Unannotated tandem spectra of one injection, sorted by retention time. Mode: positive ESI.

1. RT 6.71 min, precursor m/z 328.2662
(75.026) 100
(89.041) 5
(93.036) 9
(98.984) 34
(117.073) 13
(246.863) 6
(286.219) 15
(304.230) 7

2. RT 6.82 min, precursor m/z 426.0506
(139.039) 2
(208.973) 2
(210.969) 30
(223.976) 49
(224.982) 2
(233.985) 8
(237.956) 12
(237.992) 2
(241.987) 3
(246.993) 100
(247.995) 6
(265.003) 3
(314.994) 3
(316.003) 8
(343.998) 13
(345.008) 2

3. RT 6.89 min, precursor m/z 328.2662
(75.026) 100
(89.042) 3
(93.037) 8
(98.984) 43
(117.073) 12
(286.218) 14
(304.229) 6

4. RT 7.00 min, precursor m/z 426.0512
(112.148) 2
(112.893) 2
(210.968) 24
(217.990) 2
(223.976) 52
(224.983) 3
(233.985) 11
(237.956) 4
(237.993) 3
(241.988) 3
(246.992) 100
(247.995) 5
(265.003) 4
(290.207) 2
(316.002) 9
(325.986) 4
(326.993) 4
(343.997) 11
(345.003) 3
(402.739) 3

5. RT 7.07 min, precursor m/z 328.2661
(75.026) 100
(89.041) 3
(93.036) 9
(98.984) 50
(117.073) 15
(246.864) 3
(286.219) 16
(287.219) 2
(304.231) 7

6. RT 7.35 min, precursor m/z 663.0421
(56.945) 6
(123.044) 10
(151.039) 14
(165.019) 11
(177.894) 7
(187.205) 8
(194.974) 34
(210.788) 8
(231.065) 39
(259.059) 45
(259.166) 8
(284.983) 9
(285.991) 29
(287.055) 44
(299.000) 10
(300.007) 10
(312.979) 12
(328.973) 14
(330.990) 15
(340.974) 100
(341.980) 10
(358.985) 12

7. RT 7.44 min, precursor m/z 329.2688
(75.026) 100
(76.025) 5
(89.042) 2
(91.054) 35
(93.036) 8
(98.984) 59
(117.073) 12
(123.044) 3
(149.023) 23
(203.071) 13
(217.005) 2
(235.059) 4
(246.861) 3
(249.076) 17
(264.872) 3
(277.071) 5
(286.219) 13
(304.232) 4

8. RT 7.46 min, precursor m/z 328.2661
(75.026) 100
(93.036) 7
(98.984) 40
(117.073) 15
(286.219) 14
(304.228) 6

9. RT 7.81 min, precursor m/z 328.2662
(75.026) 100
(76.025) 3
(93.036) 9
(98.984) 54
(117.073) 17
(135.044) 2
(137.060) 19
(149.059) 10
(150.067) 9
(153.055) 2
(175.075) 6
(187.076) 3
(233.036) 2
(286.219) 16
(304.231) 7

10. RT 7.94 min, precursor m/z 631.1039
(54.040) 3
(84.866) 3
(97.028) 15
(136.967) 4
(137.023) 4
(153.018) 17
(231.065) 5
(260.065) 5
(327.046) 100
(328.048) 6
(349.183) 4
(425.897) 4

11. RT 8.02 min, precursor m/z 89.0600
(61.029) 100
(70.065) 18
(72.044) 28
(72.081) 8
(89.060) 7

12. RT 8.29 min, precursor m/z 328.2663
(64.038) 2
(75.026) 100
(80.029) 3
(89.041) 4
(93.036) 5
(98.984) 53
(117.073) 13
(137.060) 10
(162.068) 12
(163.075) 4
(181.048) 4
(286.220) 11
(289.305) 3
(297.076) 10
(304.229) 3

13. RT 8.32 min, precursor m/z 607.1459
(56.944) 3
(123.044) 54
(137.023) 24
(137.059) 67
(151.039) 6
(156.170) 5
(161.022) 5
(161.060) 6
(163.038) 6
(179.070) 10
(191.070) 6
(203.070) 17
(204.074) 5
(220.876) 5
(221.081) 6
(241.049) 17
(241.261) 4
(243.064) 9
(244.039) 5
(245.044) 6
(245.081) 10
(247.060) 34
(261.076) 20
(271.060) 7
(273.075) 100
(274.080) 5
(289.033) 5
(301.034) 36
(301.070) 36
(303.049) 42
(315.048) 64
(317.065) 19
(319.045) 4
(327.047) 5
(437.086) 28
(553.124) 5

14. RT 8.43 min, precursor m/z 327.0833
(63.033) 3
(75.026) 56
(98.984) 100
(118.991) 4
(127.981) 4
(135.043) 5
(137.024) 5
(137.059) 14
(163.039) 5
(167.070) 5
(174.993) 6
(177.055) 4
(218.077) 4
(238.895) 5
(284.905) 4
(309.737) 4

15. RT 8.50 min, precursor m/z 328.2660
(75.026) 100
(89.041) 3
(93.037) 8
(98.984) 49
(117.073) 12
(123.044) 2
(137.060) 4
(163.039) 3
(286.219) 10
(304.230) 7

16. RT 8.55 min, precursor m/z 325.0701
(79.966) 2
(94.958) 1
(112.152) 2
(123.044) 15
(135.044) 4
(137.023) 24
(149.022) 2
(153.018) 13
(163.039) 7
(164.044) 2
(175.039) 3
(214.050) 43
(215.053) 10
(261.075) 2
(296.860) 2
(298.170) 2
(306.073) 4
(307.693) 2
(325.070) 100

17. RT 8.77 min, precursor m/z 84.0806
(56.050) 62
(84.080) 100

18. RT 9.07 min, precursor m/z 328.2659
(75.026) 100
(91.054) 3
(93.037) 5
(98.984) 59
(117.073) 12
(137.023) 5
(137.060) 4
(140.135) 2
(144.835) 3
(149.125) 3
(167.034) 6
(225.897) 3
(253.087) 4
(281.080) 5
(286.219) 15
(304.230) 5
(312.012) 3

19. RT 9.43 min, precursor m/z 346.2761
(75.026) 100
(89.042) 5
(93.037) 9
(117.073) 18
(131.049) 5
(133.065) 10
(135.080) 4
(137.060) 59
(138.063) 9
(151.075) 3
(163.075) 21
(164.079) 4
(195.030) 4
(230.212) 3
(242.230) 6
(286.219) 65
(287.222) 8
(304.229) 31

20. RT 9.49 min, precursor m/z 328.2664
(75.026) 100
(93.036) 11
(98.984) 50
(117.073) 6
(133.064) 4
(135.044) 4
(137.060) 27
(163.076) 7
(191.130) 4
(202.164) 3
(223.061) 5
(286.220) 14
(304.228) 4

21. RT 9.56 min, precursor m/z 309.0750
(64.975) 3
(101.060) 3
(123.044) 3
(135.044) 11
(147.044) 5
(175.039) 11
(198.055) 100
(199.058) 18
(285.196) 3
(307.000) 3
(309.075) 54

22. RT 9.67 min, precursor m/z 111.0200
(55.054) 38
(56.965) 45
(69.070) 96
(70.013) 55
(71.060) 100
(71.094) 34
(72.937) 85
(73.097) 39
(77.999) 56
(79.018) 39
(79.989) 47
(84.081) 46
(87.004) 89
(88.004) 47
(91.054) 47
(93.070) 65

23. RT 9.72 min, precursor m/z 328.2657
(75.026) 100
(89.042) 6
(93.036) 6
(98.984) 41
(102.930) 3
(117.073) 14
(135.044) 6
(137.023) 93
(137.060) 11
(138.027) 23
(165.054) 4
(177.018) 5
(183.968) 3
(215.847) 3
(217.050) 6
(219.027) 3
(223.076) 10
(251.071) 6
(283.096) 6
(286.221) 5
(287.055) 4
(301.069) 8
(304.230) 5
(314.077) 6

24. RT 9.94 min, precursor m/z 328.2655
(75.026) 100
(93.036) 8
(98.984) 24
(117.073) 14
(123.043) 9
(124.936) 2
(137.023) 77
(137.060) 4
(138.027) 13
(153.055) 3
(159.044) 2
(177.055) 12
(195.081) 7
(223.075) 73
(251.070) 23
(253.085) 13
(254.089) 9
(269.080) 19
(281.080) 9
(282.084) 4
(285.075) 4
(286.219) 14
(287.091) 11
(304.229) 4
(311.055) 4

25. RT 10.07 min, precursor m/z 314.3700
(75.026) 5
(91.054) 86
(92.057) 28
(105.034) 2
(105.070) 2
(123.043) 4
(135.044) 9
(137.023) 4
(137.060) 2
(141.105) 2
(149.024) 22
(149.060) 33
(150.027) 9
(158.927) 2
(161.023) 3
(177.055) 4
(181.049) 100
(236.079) 3
(237.091) 16
(251.071) 3
(255.065) 20
(255.102) 17
(259.097) 5
(283.060) 20
(283.094) 4
(300.062) 4

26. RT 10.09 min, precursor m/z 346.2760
(75.026) 100
(89.042) 5
(93.037) 8
(117.073) 16
(133.028) 9
(153.054) 3
(165.054) 14
(167.034) 3
(167.070) 3
(179.070) 9
(193.049) 6
(230.212) 3
(242.229) 6
(259.096) 3
(286.219) 57
(287.221) 7
(304.230) 27
(305.232) 3
(319.045) 2
(329.102) 6

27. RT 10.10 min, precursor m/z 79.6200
(61.011) 30
(61.014) 5
(62.019) 4
(62.990) 4
(63.998) 100

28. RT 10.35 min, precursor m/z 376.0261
(75.026) 8
(91.054) 5
(121.065) 3
(137.060) 3
(147.044) 2
(149.060) 100
(151.039) 3
(167.071) 2
(177.054) 19
(179.070) 34
(207.081) 2
(235.075) 5
(243.102) 3
(271.097) 6
(303.121) 11
(331.117) 39
(341.140) 2

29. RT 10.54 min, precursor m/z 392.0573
(57.070) 4
(71.085) 3
(75.026) 66
(76.026) 3
(91.054) 3
(93.037) 4
(105.916) 2
(117.073) 18
(126.898) 2
(149.023) 100
(150.027) 7
(191.086) 4
(216.200) 3
(219.081) 11
(286.220) 21
(287.222) 5
(291.010) 28
(304.230) 11
(321.020) 12
(337.013) 3
(376.258) 73

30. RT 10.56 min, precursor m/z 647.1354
(75.026) 3
(91.054) 17
(135.044) 3
(218.975) 3
(219.080) 82
(220.083) 6
(247.075) 40
(247.170) 3
(279.074) 3
(279.102) 15
(290.207) 3
(291.010) 100
(292.013) 10
(293.026) 16
(309.020) 4
(319.005) 11
(321.021) 23
(337.015) 16
(381.926) 3

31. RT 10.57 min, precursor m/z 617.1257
(62.991) 2
(68.888) 3
(75.026) 3
(91.054) 30
(121.065) 5
(137.059) 4
(153.053) 4
(219.080) 100
(220.083) 12
(247.076) 6
(248.009) 3
(279.100) 21
(291.010) 5
(293.025) 6
(296.799) 4
(319.095) 6
(320.099) 8
(321.021) 4

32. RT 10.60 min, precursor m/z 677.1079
(75.026) 4
(80.011) 2
(91.054) 21
(117.835) 2
(121.065) 2
(218.050) 2
(219.080) 100
(220.084) 8
(247.074) 15
(279.102) 17
(349.036) 4
(379.325) 2
(410.347) 2
(471.968) 3
(546.162) 3
(575.925) 3

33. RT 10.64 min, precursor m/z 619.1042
(75.026) 2
(91.054) 4
(101.969) 2
(174.984) 25
(175.164) 3
(192.995) 25
(219.081) 10
(243.178) 2
(247.075) 9
(266.155) 3
(279.067) 3
(291.010) 56
(292.012) 4
(308.028) 3
(308.797) 3
(309.020) 100
(310.024) 10
(319.006) 5
(336.019) 3
(337.017) 24
(462.962) 3

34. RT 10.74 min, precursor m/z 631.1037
(69.100) 4
(75.026) 33
(93.036) 4
(117.073) 5
(167.823) 5
(174.984) 22
(183.148) 5
(184.160) 4
(191.033) 5
(192.994) 25
(207.080) 5
(235.074) 37
(263.069) 8
(264.074) 6
(286.220) 7
(291.010) 79
(309.020) 100
(334.999) 39
(337.015) 22
(337.103) 6
(353.011) 5
(367.029) 5
(427.897) 5
(485.555) 6
(628.057) 6

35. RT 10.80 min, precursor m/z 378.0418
(75.026) 100
(84.050) 4
(93.037) 6
(100.112) 5
(103.026) 3
(117.073) 9
(118.032) 20
(131.052) 6
(164.167) 4
(256.209) 35
(257.213) 6
(273.113) 5
(274.219) 8
(286.219) 29
(337.106) 6

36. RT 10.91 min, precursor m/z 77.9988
(52.205) 4
(53.127) 4
(56.432) 4
(61.011) 26
(63.998) 100
(70.995) 5

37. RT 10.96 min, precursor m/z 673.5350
(75.026) 100
(89.041) 2
(93.036) 8
(117.073) 35
(277.036) 2
(286.219) 17
(304.228) 9
(328.266) 4
(459.552) 2
(527.062) 2

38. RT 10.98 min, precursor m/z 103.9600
(58.065) 84
(60.045) 100
(60.081) 49
(77.038) 48
(81.066) 47
(86.060) 60

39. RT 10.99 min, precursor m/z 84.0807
(56.050) 50
(84.081) 100

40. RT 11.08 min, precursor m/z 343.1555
(75.026) 58
(91.054) 3
(93.037) 3
(105.033) 84
(117.073) 6
(135.044) 2
(163.075) 100
(164.079) 4
(240.214) 3
(258.226) 3
(301.140) 3
(327.077) 2

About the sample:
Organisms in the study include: Bacteria, Fungi
Acquired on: Q Exactive Plus
Extract: 50% methanol soak
Material: wood shavings extract
Method: reverse phase LC-MS/MS, Q Exactive Plus
Study: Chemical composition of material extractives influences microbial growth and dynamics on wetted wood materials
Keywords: metabolomics, built environment, wood
